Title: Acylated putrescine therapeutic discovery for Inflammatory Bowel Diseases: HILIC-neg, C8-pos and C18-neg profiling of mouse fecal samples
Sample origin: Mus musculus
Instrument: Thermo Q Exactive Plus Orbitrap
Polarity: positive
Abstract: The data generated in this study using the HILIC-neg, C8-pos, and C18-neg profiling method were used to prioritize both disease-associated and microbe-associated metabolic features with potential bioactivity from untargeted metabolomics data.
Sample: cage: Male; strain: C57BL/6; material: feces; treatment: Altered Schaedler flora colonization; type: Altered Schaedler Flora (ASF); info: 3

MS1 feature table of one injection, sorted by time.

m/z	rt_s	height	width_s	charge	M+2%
595.603	640	3.7e5	5	-	-
917.770	640	2.8e5	4	1	18
666.583	640	3.9e5	5	1	-
617.585	640	3.8e5	5	1	-
678.677	641	1.2e6	4	1	-
722.667	641	2.9e5	3	1	-
700.658	642	4.3e5	4	1	-
970.746	642	1.0e6	5	1	19
890.782	642	8.4e5	3	1	19
895.737	642	8.1e5	4	1	19
816.742	642	5.6e5	7	1	-
986.711	642	4.8e5	5	1	21
992.728	642	3.3e5	5	-	-
727.623	642	3.2e5	4	1	17
912.766	644	7.8e5	4	1	-
917.722	644	5.1e5	4	1	-
551.425	644	5.1e5	6	-	-
671.674	645	2.4e5	4	1	-
677.585	646	2.7e5	4	1	-
369.336	646	2.6e5	4	1	-
656.656	646	4.8e5	4	1	-
833.585	646	4.4e5	4	1	28
621.618	646	8.8e5	5	1	15
826.671	646	7.3e5	4	1	18
670.671	646	5.5e5	4	-	-
643.600	647	2.6e5	6	1	-
614.589	647	2.5e5	4	1	-
712.661	649	2.2e5	4	1	-
647.634	650	6.8e5	5	1	-
682.672	651	1.3e6	5	1	11
696.687	651	7.2e5	5	1	-
703.598	651	3.4e5	5	1	-
397.383	651	3.7e5	8	1	-
715.600	651	3.4e5	7	1	-
766.650	653	2.9e5	3	1	-
771.605	653	2.5e5	4	-	-
888.766	653	4.6e5	4	1	24
893.721	653	3.6e5	5	1	-
706.708	653	3.2e5	5	-	-
609.619	653	2.8e5	6	1	-
728.690	653	2.4e5	5	1	-
640.603	654	3.7e5	4	1	-
645.558	654	2.7e5	4	1	24
962.779	654	2.9e5	10	1	-
722.703	654	2.2e5	4	-	-
713.642	655	1.3e6	4	1	14
691.661	655	5.5e5	4	1	17
708.687	655	5.3e5	4	1	-
631.601	655	3.1e5	6	1	-
306.277	656	5.5e5	135	-	-
740.677	658	7.8e5	4	1	13
745.632	658	4.2e5	4	1	14
367.336	658	3.1e5	4	1	-
773.621	658	1.1e6	3	1	18
789.595	658	3.3e5	3	1	18
768.666	659	1.1e6	4	1	19
657.616	659	2.4e5	6	-	-
919.737	659	2.4e5	4	1	-
914.781	660	4.2e5	4	1	31
721.626	660	6.6e5	4	1	20
850.671	661	2.5e5	6	1	-
840.603	661	3.7e5	6	-	-
857.584	661	3.3e5	6	1	-
836.655	661	1.3e6	5	1	25
399.252	661	2.6e5	6	1	-
713.551	661	2.4e5	3	1	-
853.682	662	6.8e5	5	1	49
843.617	662	3.1e5	6	1	-
425.305	662	2.8e5	4	1	-
645.488	662	2.3e5	3	1	-
603.441	662	2.3e5	3	1	-
906.755	662	2.4e5	5	1	24
913.668	663	2.6e5	4	1	25
623.634	664	2.4e5	6	1	-
645.616	665	2.3e5	5	1	-
887.689	667	7.1e5	3	1	22
882.734	667	7.6e5	4	1	23
704.635	668	2.6e5	3	1	-
409.383	668	6.3e5	4	1	-
649.650	668	6.1e5	4	1	13
720.666	668	2.2e5	3	1	-
711.606	669	8.4e5	5	1	13
684.688	669	4.1e5	4	1	15
698.703	669	3.5e5	4	1	18
282.204	669	2.7e5	27	-	-
330.337	670	6.8e5	61	-	-
873.695	671	6.5e5	4	1	23
693.676	671	1.1e6	4	1	15
868.740	671	1.1e6	4	1	21
724.719	671	4.0e5	5	1	15
906.261	671	1.1e6	4	1	80
710.703	671	7.7e5	4	1	13
675.665	671	2.7e5	5	1	-
659.633	674	2.3e5	6	1	-
741.674	675	4.2e5	5	-	-
369.352	676	4.2e5	4	-	-
736.718	676	3.3e5	4	1	-
742.677	676	2.3e5	4	1	-
719.692	676	2.8e5	4	1	-
829.709	676	2.4e5	3	1	19
822.713	677	3.8e5	3	1	21
710.645	677	2.4e5	4	1	19
397.383	678	2.3e5	5	-	-
768.708	678	8.0e5	6	-	-
687.605	679	2.5e5	5	1	18
844.740	679	7.6e5	4	1	19
849.695	679	4.2e5	4	1	21
769.711	679	4.0e5	6	1	-
856.740	679	3.7e5	4	1	-
861.695	679	2.3e5	4	1	-
773.664	679	3.4e5	6	1	15
882.755	680	3.4e5	3	1	-
847.659	681	2.2e5	4	1	-
252.046	681	2.4e5	27	-	-
711.606	683	1.1e6	3	1	-
606.619	683	3.3e5	4	1	-
720.666	683	3.3e5	4	1	-
713.620	684	3.8e5	5	1	-
891.684	684	1.2e6	4	1	26
409.383	684	9.1e5	4	1	-
708.663	684	4.5e5	6	-	-
794.725	685	2.6e5	6	-	-
780.666	685	5.1e5	3	1	16
782.723	685	6.6e5	5	1	-
257.267	685	5.1e5	313	-	-
787.579	685	2.9e5	3	1	24
787.679	685	2.6e5	4	1	-
820.739	687	4.1e5	5	1	-
863.711	687	2.7e5	3	1	-
858.755	687	9.4e5	3	1	-
682.649	687	5.3e5	3	-	-
784.732	687	5.1e5	6	1	-
329.005	688	2.7e5	309	-	-
695.691	688	5.3e5	3	1	-
244.264	688	2.3e5	225	-	-
717.673	688	3.5e5	5	1	-
920.704	688	2.9e5	6	1	-
963.695	688	2.6e5	4	1	-
938.795	689	3.9e5	5	-	-
879.744	689	3.6e5	3	1	-
937.797	689	2.6e5	4	-	-
900.783	689	9.2e5	4	-	-
372.347	689	2.5e5	251	1	-
913.795	689	4.7e5	3	1	-
599.503	689	2.4e5	4	-	-
919.704	690	8.2e5	6	-	-
227.183	691	3.4e5	308	-	-
738.733	691	2.8e5	4	-	-
721.707	691	3.7e5	3	-	-
743.689	691	3.2e5	4	1	-
860.769	692	2.7e5	4	1	-
802.650	692	3.4e5	3	1	22
676.603	692	2.6e5	4	1	-
664.603	693	1.1e6	4	1	-
851.710	693	9.6e5	4	1	20
304.285	693	4.6e5	263	-	-
884.771	693	6.4e5	4	1	-
669.558	693	5.6e5	3	1	13
369.352	693	4.7e5	4	1	-
696.665	693	6.3e5	3	1	17
889.726	693	3.2e5	3	-	-
703.579	693	2.2e5	3	1	-
801.694	694	3.5e5	3	1	16
797.743	695	6.3e5	5	-	-
796.739	696	1.2e6	5	-	-
895.699	696	6.1e5	5	-	-
834.754	696	2.6e5	7	1	25
317.324	697	2.9e5	215	-	-
939.695	697	2.6e5	3	-	-
855.745	697	3.2e5	3	-	-
575.503	697	2.3e5	3	1	-
230.248	697	2.2e5	206	-	-
863.692	698	1.0e6	3	1	23
894.735	698	5.2e5	4	1	-
713.620	698	8.2e5	3	1	16
849.663	698	2.8e5	4	-	-
857.722	698	2.6e5	4	-	-
722.681	699	3.5e5	3	1	-
825.675	699	1.1e6	4	1	-
431.352	699	3.6e5	4	-	-
856.716	699	3.1e5	3	-	-
863.631	699	2.4e5	3	1	-
690.619	699	7.7e5	5	1	-
683.574	699	5.8e5	8	-	-
846.650	699	2.5e5	3	-	-
381.351	700	6.2e5	4	1	-
980.278	700	9.2e5	4	1	86
695.573	700	4.4e5	4	1	-
704.634	700	6.0e5	4	1	-
658.650	700	4.0e5	3	1	-
785.738	700	3.4e5	4	-	-
709.589	700	2.5e5	3	1	-
684.577	700	2.4e5	8	1	-
332.316	700	2.2e5	221	-	-
802.764	700	5.4e5	3	1	17
822.755	700	4.0e5	5	-	-
823.758	701	2.8e5	3	-	-
860.770	701	5.0e5	4	1	-
940.808	702	3.6e5	4	-	-
881.760	702	2.5e5	2	-	-
939.813	702	2.5e5	3	-	-
678.618	704	1.2e6	8	1	-
289.293	704	7.6e5	301	-	-
810.755	704	8.3e5	5	1	20
383.367	704	4.1e5	4	1	-
869.700	705	9.0e5	4	1	23
634.650	705	5.3e5	4	1	12
815.710	705	2.9e5	5	1	-
886.786	707	1.1e6	4	1	-
924.801	707	8.4e5	4	1	24
929.757	707	4.2e5	4	1	21
891.742	707	4.1e5	3	1	20
687.548	708	4.5e5	3	1	14
680.634	708	1.2e6	4	1	-
327.008	711	2.9e5	285	-	-
883.736	711	2.4e5	3	1	-
962.267	712	2.9e5	2	-	-
675.608	713	3.6e5	5	-	-
718.650	713	3.5e5	4	1	-
713.564	713	4.7e5	3	1	15
829.726	713	4.7e5	4	1	-
397.383	714	9.2e5	3	1	7
710.681	714	5.0e5	4	1	16
804.782	714	2.7e5	4	-	-
787.754	715	2.5e5	4	1	21
862.786	715	4.4e5	4	1	-
720.665	716	9.6e5	4	1	15
862.856	716	3.0e5	3	1	-
713.612	717	3.6e5	5	-	-
352.321	718	4.6e5	419	-	-
736.697	719	2.3e5	3	1	-
296.921	719	2.9e5	199	-	-
831.722	719	2.5e5	4	-	-
701.563	719	5.1e5	5	1	20
864.802	719	4.4e5	4	1	24
695.653	720	9.1e5	4	-	-
888.802	720	6.4e5	4	1	-
647.575	720	4.6e5	4	1	-
931.773	720	1.3e6	4	1	-
940.833	720	2.7e5	4	1	-
857.750	721	3.1e5	6	-	-
642.620	721	2.7e5	5	1	-
853.798	722	2.8e5	6	1	-
817.708	723	3.0e5	3	1	22
838.786	724	5.2e5	5	1	15
897.731	724	8.7e5	4	1	24
768.723	728	6.5e5	6	1	17
662.681	728	3.6e5	4	1	13
735.684	728	3.8e5	4	-	-
258.206	729	8.3e5	353	-	-
870.712	729	6.7e5	4	1	26
734.681	729	6.7e5	5	-	-
228.933	729	3.6e5	213	-	-
1054.297	729	7.4e5	3	1	95
875.668	729	3.4e5	5	1	24
677.623	729	2.5e5	6	1	-
916.832	730	1.0e6	5	1	-
912.687	730	2.7e5	6	-	-
854.810	730	2.4e5	8	1	-
761.575	730	2.7e5	4	1	-
923.746	731	5.3e5	6	1	-
697.661	731	5.1e5	5	-	-
687.605	731	1.3e6	6	-	-
715.579	731	8.4e5	6	1	18
665.623	731	2.5e5	4	1	-
385.383	731	3.2e5	4	-	-
661.589	732	3.6e5	5	1	-
656.634	732	2.4e5	4	1	-
815.785	733	2.3e5	4	-	-
852.802	734	7.8e5	5	1	-
948.781	734	2.2e5	3	-	-
832.812	734	2.5e5	5	-	-
857.757	734	3.2e5	5	1	24
890.818	735	2.4e5	5	-	-
933.789	735	1.2e6	4	1	25
713.621	735	7.4e5	7	1	15
688.609	737	7.1e5	5	-	-
833.730	738	2.6e5	5	1	-
853.705	739	1.1e6	4	1	22
431.352	739	8.2e5	4	1	5
883.773	739	7.2e5	4	1	21
842.775	739	5.4e5	4	1	-
847.731	739	4.4e5	4	-	-
852.697	739	2.3e5	5	-	-
869.678	739	2.3e5	4	1	-
848.733	740	2.6e5	4	-	-
747.759	742	2.4e5	6	1	18
769.742	742	2.5e5	6	1	21
710.681	743	9.3e5	5	-	-
717.595	743	4.1e5	5	1	17
399.400	744	5.7e5	5	1	-
675.606	744	1.2e6	5	1	14
679.639	744	5.2e5	5	1	14
711.685	744	4.7e5	5	1	-
670.650	744	7.4e5	4	1	13
918.849	745	2.8e5	5	1	25
727.637	748	5.1e5	5	1	16
722.681	748	4.1e5	5	1	-
684.666	751	3.1e5	4	1	-
369.352	751	2.8e5	13	1	-
914.704	751	2.3e5	5	1	27
930.850	751	1.3e6	4	1	21
935.805	751	6.4e5	4	1	24
689.621	751	3.5e5	4	-	-
783.758	751	2.3e5	6	1	-
880.834	755	4.3e5	5	1	21
885.789	755	2.4e5	4	1	-
888.839	756	2.3e5	4	1	26
956.865	757	4.4e5	4	-	-
677.621	758	2.9e5	4	1	14
961.820	758	2.6e5	4	1	-
957.868	758	3.3e5	5	1	-
920.859	759	4.4e5	4	1	25
925.815	760	2.6e5	4	-	-
906.849	761	3.3e5	4	1	21
698.682	764	4.3e5	5	1	14
703.637	764	7.5e5	4	1	13
399.399	764	2.5e5	4	1	-
353.266	766	3.8e5	123	-	-
932.865	767	4.5e5	4	-	-
937.821	767	3.0e5	5	-	-
933.869	768	2.8e5	4	1	14
922.875	769	4.7e5	4	1	27
927.831	769	2.6e5	4	1	26
397.383	772	3.1e5	10	1	-
963.837	774	2.2e5	5	1	25
252.046	774	2.8e5	111	1	-
958.881	774	2.7e5	6	-	-
724.698	777	2.4e5	5	1	16
718.744	777	2.7e5	3	-	-
916.870	780	2.5e5	5	1	27
744.760	782	3.5e5	4	1	14
984.897	782	2.8e5	5	1	22
409.383	782	2.6e5	6	1	-
369.352	783	2.4e5	11	-	-
297.223	785	2.3e5	115	-	-
381.298	789	3.0e5	121	-	-
361.327	793	7.4e5	121	-	-
960.897	793	2.4e5	5	1	23
306.277	794	6.7e5	121	-	-
376.297	794	2.5e5	110	-	-
910.839	796	1.2e6	5	1	25
924.852	796	2.6e5	5	1	28
915.794	796	7.2e5	5	1	-
989.925	802	5.0e5	4	-	-
993.877	802	4.3e5	5	1	32
988.922	803	6.6e5	5	-	-
746.776	804	2.7e5	6	1	-
238.067	806	5.9e5	121	-	-
480.851	807	2.5e5	90	-	-
246.944	808	5.3e5	125	-	-
773.794	808	2.4e5	5	-	-
316.321	809	1.3e6	320	-	-
356.910	809	2.3e5	108	-	-
298.042	810	7.0e5	128	-	-
772.791	810	4.0e5	5	-	-
366.030	810	3.4e5	112	-	-
409.383	812	3.5e5	8	1	-
990.937	813	7.2e5	5	1	31
995.893	813	5.1e5	5	1	33
413.266	814	2.7e5	94	1	-
344.876	815	3.7e5	89	-	-
232.928	816	2.7e5	96	-	-
350.892	817	7.6e5	109	-	-
912.854	817	4.3e5	5	1	26
278.246	817	4.0e5	121	-	-
326.931	817	3.8e5	108	-	-
288.922	817	1.0e6	128	-	-
417.369	817	5.1e5	153	1	-
270.243	817	2.5e5	187	-	-
917.810	817	2.4e5	5	1	-
408.309	817	6.7e5	137	-	-
220.934	818	8.2e5	136	-	-
296.220	818	1.4e6	144	-	-
330.068	818	2.7e5	123	-	-
370.388	819	4.7e5	149	-	-
264.961	819	3.0e5	108	-	-
418.880	819	4.8e5	90	-	-
332.948	820	3.0e5	125	-	-
315.337	820	2.5e5	134	-	-
280.188	821	3.0e5	132	-	-
412.863	824	3.6e5	92	-	-
222.995	825	6.0e5	66	-	-
442.922	825	2.9e5	83	-	-
243.215	826	9.2e5	197	-	-
258.944	826	2.7e5	101	-	-
294.920	829	2.6e5	72	-	-
266.173	847	4.0e5	149	-	-
409.383	848	3.6e5	12	-	-
978.900	851	3.4e5	7	1	-
1057.987	857	7.2e5	6	-	-
1056.984	857	8.6e5	6	-	-
1058.991	858	2.8e5	6	1	-
282.905	865	4.4e5	7	-	-
344.875	865	2.2e5	6	-	-
350.892	865	2.3e5	7	-	-
228.933	866	4.4e5	7	-	-
296.921	866	2.7e5	9	-	-
